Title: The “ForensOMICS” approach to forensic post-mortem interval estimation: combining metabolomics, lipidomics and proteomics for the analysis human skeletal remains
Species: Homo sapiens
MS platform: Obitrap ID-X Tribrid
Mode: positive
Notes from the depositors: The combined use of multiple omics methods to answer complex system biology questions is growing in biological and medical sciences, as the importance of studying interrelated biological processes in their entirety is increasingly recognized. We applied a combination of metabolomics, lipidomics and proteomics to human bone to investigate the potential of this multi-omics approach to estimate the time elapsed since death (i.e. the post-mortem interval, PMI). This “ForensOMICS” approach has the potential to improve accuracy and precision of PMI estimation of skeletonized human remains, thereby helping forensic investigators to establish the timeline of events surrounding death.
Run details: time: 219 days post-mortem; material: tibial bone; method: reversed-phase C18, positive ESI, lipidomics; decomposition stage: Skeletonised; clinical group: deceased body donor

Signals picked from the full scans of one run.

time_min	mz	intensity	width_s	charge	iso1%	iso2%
7.94	658.6677	7.1e5	3	-	-	-
7.94	777.5772	5.4e5	10	-	-	-
7.94	747.4081	5.0e5	5	1	45	-
7.94	675.5086	3.9e5	6	-	-	-
7.94	619.4413	3.6e5	11	-	-	-
7.94	648.4300	3.6e5	4	-	-	-
7.94	659.6586	3.5e5	2	-	-	-
7.94	429.3204	2.9e5	10	-	-	-
7.94	704.2182	2.0e5	6	-	-	-
7.95	749.5421	2.1e5	16	-	-	-
7.96	759.5248	4.7e5	6	-	-	-
7.96	1084.8273	4.6e5	5	-	-	-
7.96	848.5072	3.4e5	9	1	68	-
7.96	797.6551	1.9e5	3	-	-	-
7.96	684.4953	5.0e5	4	-	-	-
7.96	668.9850	4.0e5	6	-	-	-
7.96	656.4562	2.5e5	14	-	-	-
7.96	514.3940	2.1e5	24	-	-	-
7.98	746.6062	2.6e5	6	-	-	-
7.99	701.4121	6.8e5	9	-	-	-
7.99	531.3886	3.8e5	8	-	-	-
7.99	724.5361	2.2e5	10	-	-	-
8.00	909.2413	1.0e6	8	1	86	48
8.00	519.0445	6.1e5	8	-	-	-
8.00	651.4579	4.0e5	9	3	60	-
8.00	642.1144	2.8e5	6	-	-	-
8.00	680.8082	2.5e5	7	-	-	-
8.00	592.4216	6.6e5	15	3	125	-
8.00	858.6043	5.5e5	11	-	-	-
8.00	568.7371	5.1e5	7	-	-	-
8.00	946.1560	3.9e5	12	-	-	-
8.00	583.4124	3.4e5	18	-	-	-
8.00	746.5282	3.3e5	17	-	-	-
8.00	660.5186	3.0e5	16	-	-	-
8.00	476.3086	2.9e5	19	-	-	-
8.00	539.7202	2.8e5	16	-	-	-
8.00	423.3885	2.5e5	21	-	-	-
8.00	932.1402	2.1e5	6	-	-	-
8.00	568.5828	2.1e5	3	-	-	-
8.00	578.7494	2.1e5	6	-	-	-
8.00	792.6007	1.9e5	11	-	-	-
8.01	727.6265	4.7e5	12	1	52	-
8.01	554.0611	4.3e5	12	-	-	-
8.01	938.2715	3.4e5	5	1	54	-
8.01	757.0380	2.3e5	40	-	-	-
8.01	564.0738	2.2e5	9	-	-	-
8.01	1038.7802	2.1e5	12	-	-	-
8.01	646.5019	1.9e5	27	-	-	-
8.02	488.3609	3.1e5	75	-	-	-
8.02	461.3659	2.1e5	3	-	-	-
8.03	837.0929	3.3e5	7	2	51	-
8.03	575.4148	3.2e5	13	-	-	-
8.03	473.3467	2.6e5	11	-	-	-
8.03	568.4438	2.3e5	11	-	-	-
8.03	613.0976	2.2e5	6	-	-	-
8.03	783.5649	1.9e5	8	-	-	-
8.04	662.5894	1.0e6	7	1	51	-
8.04	607.0971	6.1e5	20	-	-	-
8.04	726.6259	6.1e5	5	-	-	-
8.04	550.4211	5.7e5	15	-	-	-
8.04	901.6276	5.6e5	19	-	-	-
8.04	614.4501	5.1e5	15	-	-	-
8.04	562.5190	5.0e5	5	-	-	-
8.04	936.2721	4.1e5	6	-	-	-
8.04	815.0799	3.7e5	14	-	-	-
8.04	670.6306	3.6e5	5	1	66	-
8.04	646.9729	3.4e5	13	-	-	-
8.04	480.3915	3.3e5	69	-	-	-
8.04	528.4394	3.1e5	19	-	-	-
8.04	877.6674	2.9e5	13	-	-	-
8.04	758.5711	2.6e5	5	-	-	-
8.04	685.6124	2.5e5	8	-	-	-
8.04	598.4207	2.5e5	12	-	-	-
8.04	467.4154	2.3e5	11	-	-	-
8.04	888.7701	2.3e5	3	-	-	-
8.04	745.5899	2.2e5	7	-	-	-
8.04	833.6413	2.1e5	16	-	-	-
8.04	642.5166	2.1e5	10	-	-	-
8.04	793.5692	2.1e5	6	-	-	-
8.04	718.5303	2.0e5	7	-	-	-
8.04	748.5716	2.0e5	4	-	-	-
8.04	630.4775	1.9e5	14	-	-	-
8.05	799.5597	9.3e5	30	-	-	-
8.05	622.1070	6.5e5	5	-	-	-
8.05	582.5948	5.9e5	6	-	-	-
8.05	663.5561	5.2e5	4	1	30	-
8.05	866.1004	4.2e5	13	-	-	-
8.05	924.1425	4.1e5	15	-	-	-
8.05	888.1132	3.3e5	15	-	-	-
8.05	510.0352	2.8e5	14	-	-	-
8.05	994.7542	2.5e5	6	-	-	-
8.05	881.1177	2.3e5	5	-	-	-
8.05	602.9463	2.0e5	14	-	-	-
8.06	744.5554	6.9e5	4	1	57	-
8.06	537.5372	6.1e5	6	-	-	-
8.06	788.6782	1.8e5	5	-	-	-
8.07	805.5764	2.8e5	13	-	-	-
8.07	642.4466	2.0e5	10	-	-	-
8.07	671.4657	2.0e5	6	-	-	-
8.07	612.4703	1.9e5	9	-	-	-
8.08	641.7793	2.1e5	8	-	-	-
8.08	583.5984	2.0e5	5	-	-	-
8.08	909.6240	1.8e5	5	-	-	-
8.09	627.4385	2.2e5	13	-	-	-
8.10	752.6418	5.9e5	7	1	59	-
8.10	848.2738	3.8e5	5	1	66	72
8.10	576.5159	3.8e5	5	1	34	-
8.11	492.4564	2.1e5	36	-	-	-
8.11	682.6151	2.1e5	13	-	-	-
8.11	876.3052	1.9e5	2	-	-	-
8.13	563.0706	1.0e6	16	-	-	-
8.13	466.4121	9.1e5	69	-	-	-
8.13	364.3437	5.3e5	71	-	-	-
8.13	436.4007	4.1e5	15	-	-	-
8.13	519.3790	4.0e5	12	-	-	-
8.13	968.1687	2.9e5	13	-	-	-
8.13	584.5632	2.7e5	9	-	-	-
8.13	511.4417	2.4e5	14	-	-	-
8.13	715.5774	2.4e5	6	-	-	-
8.13	431.3896	2.0e5	7	-	-	-
8.13	674.5038	1.9e5	14	-	-	-
8.13	514.3777	1.9e5	6	-	-	-
8.14	422.3499	3.2e5	68	-	-	-
8.14	720.5561	3.1e5	7	-	-	-
8.14	569.0706	2.0e5	11	-	-	-
8.15	573.4687	2.7e5	5	-	-	-
8.15	790.6939	1.9e5	9	-	-	-
8.16	767.6146	2.0e5	7	-	-	-
8.16	463.3450	2.0e5	11	-	-	-
8.17	647.4839	5.2e5	6	1	48	-
8.17	665.7992	3.8e5	6	-	-	-
8.17	700.6108	3.2e5	5	1	63	-
8.17	624.9594	2.7e5	17	-	-	-
8.17	634.5583	2.3e5	5	-	-	-
8.18	380.2581	3.1e5	6	-	-	-
8.18	786.6029	2.4e5	7	-	-	-
8.19	534.5265	7.8e5	5	1	35	-
8.19	691.5178	7.7e5	5	1	48	-
8.19	735.6636	3.8e5	3	1	34	-
8.19	835.6228	2.7e5	16	-	-	-
8.19	473.3470	1.9e5	13	-	-	-
8.20	574.5190	4.0e5	5	1	43	-
8.20	842.6729	3.1e5	10	1	55	-
8.20	554.3942	2.5e5	16	-	-	-
8.20	492.8670	1.9e5	18	-	-	-
8.21	873.5546	2.1e5	5	1	68	-
8.21	809.6491	2.0e5	3	-	-	-
8.21	762.6029	4.5e5	6	1	51	-
8.21	678.5845	2.3e5	9	-	-	-
8.24	522.5628	2.6e5	5	-	-	-
8.25	772.5872	8.2e5	4	1	57	-
8.25	562.5188	6.2e5	5	1	45	-
8.25	787.6654	2.7e5	5	-	-	-
8.26	758.5719	8.9e5	5	1	53	-
8.26	582.5473	2.8e5	9	1	38	-
8.26	484.3830	2.3e5	10	-	-	-
8.26	761.5850	2.1e5	39	-	-	-
8.27	710.5536	4.5e5	5	1	44	-
8.28	746.6664	2.5e5	25	1	68	-
8.29	908.6530	2.1e5	11	-	-	-
8.30	546.5264	7.9e5	7	1	40	-
8.30	406.2737	3.0e5	7	-	-	-
8.30	533.5419	2.6e5	6	-	-	-
8.30	586.5190	2.2e5	8	-	-	-
8.31	644.6147	1.9e5	6	-	-	-
8.32	923.6403	3.7e5	16	-	-	-
8.32	990.7116	3.6e5	4	1	38	-
8.32	690.9986	2.9e5	18	-	-	-
8.32	784.6325	2.4e5	3	-	-	-
8.32	608.5635	2.0e5	10	-	-	-
8.32	779.0509	1.9e5	28	-	-	-
8.32	519.3787	4.3e5	5	-	-	-
8.32	588.5348	2.6e5	4	-	-	-
8.32	790.6924	2.1e5	5	-	-	-
8.32	519.7131	1.9e5	4	-	-	-
8.32	461.3655	1.9e5	8	-	-	-
8.34	788.6785	3.3e5	5	1	49	-
8.34	548.5418	1.8e5	3	-	-	-
8.35	744.6523	6.9e5	6	1	61	-
8.35	760.5430	4.8e5	7	-	-	-
8.35	576.5534	4.4e5	5	1	46	-
8.35	554.5521	3.6e5	5	-	-	-
8.35	596.5630	3.4e5	3	-	-	-
8.35	642.5166	2.8e5	7	-	-	-
8.35	578.7493	2.3e5	12	-	-	-
8.35	661.4903	2.2e5	6	-	-	-
8.35	1082.8066	2.2e5	11	-	-	-
8.35	514.4239	2.1e5	9	-	-	-
8.35	602.4750	2.1e5	9	-	-	-
8.35	849.6014	2.0e5	5	-	-	-
8.36	510.4383	7.3e5	12	-	-	-
8.36	712.2359	3.8e5	2	1	54	-
8.36	804.6098	2.8e5	7	1	53	-
8.36	770.6676	2.3e5	6	-	-	-
8.36	583.7467	2.2e5	9	-	-	-
8.36	686.5069	2.0e5	11	-	-	-
8.36	622.7752	1.9e5	3	-	-	-
8.37	892.6589	2.5e5	5	-	-	-
8.37	730.5338	1.9e5	9	-	-	-
8.39	728.6290	3.9e5	12	-	-	-
